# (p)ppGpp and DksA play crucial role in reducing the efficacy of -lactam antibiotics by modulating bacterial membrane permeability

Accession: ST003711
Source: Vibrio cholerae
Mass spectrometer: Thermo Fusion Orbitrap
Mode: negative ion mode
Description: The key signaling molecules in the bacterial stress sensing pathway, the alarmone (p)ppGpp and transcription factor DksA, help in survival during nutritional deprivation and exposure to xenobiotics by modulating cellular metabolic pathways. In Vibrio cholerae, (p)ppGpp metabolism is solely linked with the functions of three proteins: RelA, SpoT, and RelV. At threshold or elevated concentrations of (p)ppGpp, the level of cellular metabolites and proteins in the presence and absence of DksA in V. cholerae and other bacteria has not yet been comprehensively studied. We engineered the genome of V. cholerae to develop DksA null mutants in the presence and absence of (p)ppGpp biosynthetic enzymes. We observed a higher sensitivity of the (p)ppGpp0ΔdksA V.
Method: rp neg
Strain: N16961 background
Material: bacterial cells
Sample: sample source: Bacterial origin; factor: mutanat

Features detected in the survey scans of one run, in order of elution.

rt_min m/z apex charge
12.52 202.961 4.6e3 -
12.52 186.934 3.5e3 -
12.52 232.935 3.1e3 -
12.55 91.013 1.7e4 -
12.55 537.901 1.1e4 -
12.55 486.903 5.3e3 -
12.55 146.988 4.9e3 -
12.55 315.878 3.7e3 -
12.55 124.040 3.6e3 -
12.55 289.934 3.2e3 -
12.55 126.979 3.0e3 -
12.55 673.876 3.0e3 -
12.55 421.872 2.7e3 -
12.55 245.893 2.4e3 -
12.58 90.993 1.5e4 -
12.58 181.977 6.6e3 -
12.58 667.859 5.6e3 -
12.58 218.964 4.9e3 -
12.58 554.891 4.9e3 -
12.61 211.918 7.6e3 -
12.61 201.932 6.7e3 -
12.61 409.006 3.8e3 -
12.61 282.937 2.9e3 -
12.64 76.988 3.7e3 -
12.64 507.876 3.6e3 -
12.64 334.881 3.0e3 -
12.64 108.989 2.9e3 -
12.64 138.860 2.4e3 -
12.67 134.047 2.7e4 -
12.67 184.950 8.3e3 -
12.67 166.994 6.3e3 -
12.67 393.894 4.2e3 -
12.67 656.885 4.2e3 -
12.67 407.871 3.9e3 -
12.67 566.904 2.6e3 -
12.67 213.915 2.6e3 -
12.70 114.990 8.1e3 -
12.70 330.921 5.4e3 -
12.70 220.966 3.4e3 -
12.70 73.029 3.4e3 -
12.73 90.993 1.8e4 -
12.73 250.145 4.0e3 -
12.73 84.991 3.3e3 -
12.73 231.956 2.8e3 -
12.73 127.003 2.5e3 -
12.76 96.960 3.1e4 -
12.76 595.664 1.7e4 -
12.76 136.863 1.4e4 -
12.76 320.953 6.1e3 -
12.76 132.030 4.3e3 -
12.76 327.859 3.9e3 -
12.76 155.071 3.3e3 -
12.82 192.993 2.5e4 -
12.82 115.015 4.4e3 -
12.82 584.174 3.3e3 -
12.85 91.235 5.5e3 -
12.85 306.924 4.0e3 -
12.85 133.014 3.1e3 -
12.85 159.986 2.9e3 -
12.88 96.969 3.2e4 -
12.88 91.235 4.9e3 -
12.88 177.040 3.1e3 -
12.91 164.998 6.2e3 -
12.91 139.040 4.9e3 -
12.91 524.627 4.9e3 -
12.91 191.020 4.0e3 -
12.91 200.965 3.9e3 -
12.91 367.919 3.5e3 -
12.94 129.056 1.7e4 -
12.94 136.863 1.6e4 -
12.94 90.993 1.3e4 -
12.94 270.971 1.2e4 -
12.94 354.945 4.0e3 -
12.94 254.927 3.7e3 -
12.94 193.952 3.3e3 -
12.97 242.976 9.1e3 -
12.97 382.940 6.4e3 -
12.97 318.930 4.1e3 -
12.97 138.860 3.5e3 -
12.97 199.098 2.9e3 -
13.00 314.953 4.1e3 -
13.00 377.005 3.5e3 -
13.00 231.956 3.3e3 -
13.00 237.956 2.8e3 -
13.02 262.912 3.1e3 -
13.02 408.887 3.0e3 -
13.05 162.839 2.8e4 -
13.05 91.014 1.6e4 -
13.05 140.954 4.4e3 -
13.05 181.947 4.4e3 -
13.08 171.832 4.4e3 -
13.08 203.886 3.8e3 -
13.08 254.917 3.3e3 -
13.08 156.030 3.2e3 -
13.08 403.879 3.1e3 -
13.08 234.912 2.9e3 -
13.08 111.009 2.8e3 -
13.11 238.937 5.9e3 -
13.11 199.849 3.0e3 -
13.14 596.166 1.2e4 -
13.14 456.879 4.0e3 -
13.17 229.874 1.4e4 -
13.17 283.265 2.4e3 -
13.17 233.861 2.4e3 -
13.20 90.996 1.2e4 -
13.20 403.907 3.5e3 -
13.23 244.986 3.5e3 -
13.23 485.887 3.2e3 -
13.23 91.055 3.1e3 -
13.23 137.899 2.8e3 -
13.27 134.865 3.3e4 -
13.27 180.900 2.9e4 -
13.27 326.904 2.9e4 -
13.27 134.866 2.5e4 -
13.27 102.949 2.4e4 -
13.27 216.877 2.3e4 -
13.27 241.899 2.0e4 -
13.27 170.871 2.0e4 -
13.27 188.933 1.7e4 -
13.27 136.863 1.6e4 -
13.27 136.910 1.5e4 -
13.27 224.909 1.5e4 -
13.27 191.855 1.5e4 -
13.27 141.868 1.4e4 -
13.27 163.929 1.1e4 -
13.27 126.881 9.7e3 -
13.27 182.897 9.4e3 -
13.27 278.903 8.8e3 -
13.27 143.865 8.5e3 -
13.27 144.943 7.5e3 -
13.27 606.075 4.8e3 -
13.27 189.932 4.8e3 -
13.27 216.880 4.1e3 -
13.27 158.847 4.1e3 -
13.27 132.030 4.1e3 -
13.27 232.935 3.6e3 -
13.27 160.844 3.4e3 -
13.27 596.667 3.2e3 -
13.27 181.977 3.1e3 -
13.27 74.025 2.8e3 -
13.30 196.944 1.4e4 -
13.30 286.919 6.4e3 -
13.30 186.934 4.9e3 -
13.30 381.926 4.4e3 -
13.32 101.024 3.3e4 -
13.32 73.029 4.0e3 -
13.32 439.587 3.4e3 -
13.32 133.014 3.1e3 -
13.32 122.988 2.6e3 -
13.35 90.993 1.3e4 -
13.35 409.007 4.9e3 -
13.35 524.627 4.5e3 -
13.35 181.072 3.2e3 -
13.35 306.924 3.0e3 -
13.35 418.889 3.0e3 -
13.35 160.893 2.5e3 -
13.38 134.047 3.0e4 -
13.38 114.990 7.6e3 -
13.38 185.118 3.1e3 -
13.38 150.947 2.3e3 -
13.41 91.235 6.1e3 -
13.41 94.995 4.0e3 -
13.41 221.903 3.7e3 -
13.41 153.900 3.0e3 -
13.44 147.030 4.5e3 -
13.44 147.970 4.2e3 -
13.44 479.869 4.1e3 -
13.44 262.912 3.2e3 -
13.44 433.837 3.1e3 -
13.44 201.113 3.0e3 -
13.47 318.930 4.2e3 -
13.47 396.891 3.7e3 -
13.47 159.986 2.7e3 -
13.50 410.935 4.0e3 -
13.50 135.031 3.4e3 -
13.53 208.937 1.0e4 -
13.53 114.990 6.7e3 -
13.53 349.912 3.8e3 -
13.53 440.912 3.8e3 -
13.53 211.947 3.8e3 -
13.53 475.837 3.7e3 -
13.53 222.985 3.7e3 -
13.53 240.953 3.0e3 -
13.56 364.896 4.0e3 -
13.56 361.872 3.3e3 -
13.56 139.004 2.3e3 -
13.59 459.875 4.8e3 -
13.59 187.934 3.3e3 -
13.59 217.850 3.1e3 -
13.62 416.847 3.8e3 -
13.62 172.098 2.3e3 -
13.65 282.841 3.4e3 -
13.68 232.945 3.0e3 -
13.68 267.911 2.3e3 -
13.71 136.863 9.5e3 -
13.74 261.813 3.0e3 -
13.77 162.893 4.6e3 -
13.77 156.895 2.7e3 -
13.77 220.845 2.5e3 -
13.80 259.023 2.8e3 -
13.83 254.917 2.6e3 -
13.83 528.843 2.3e3 -
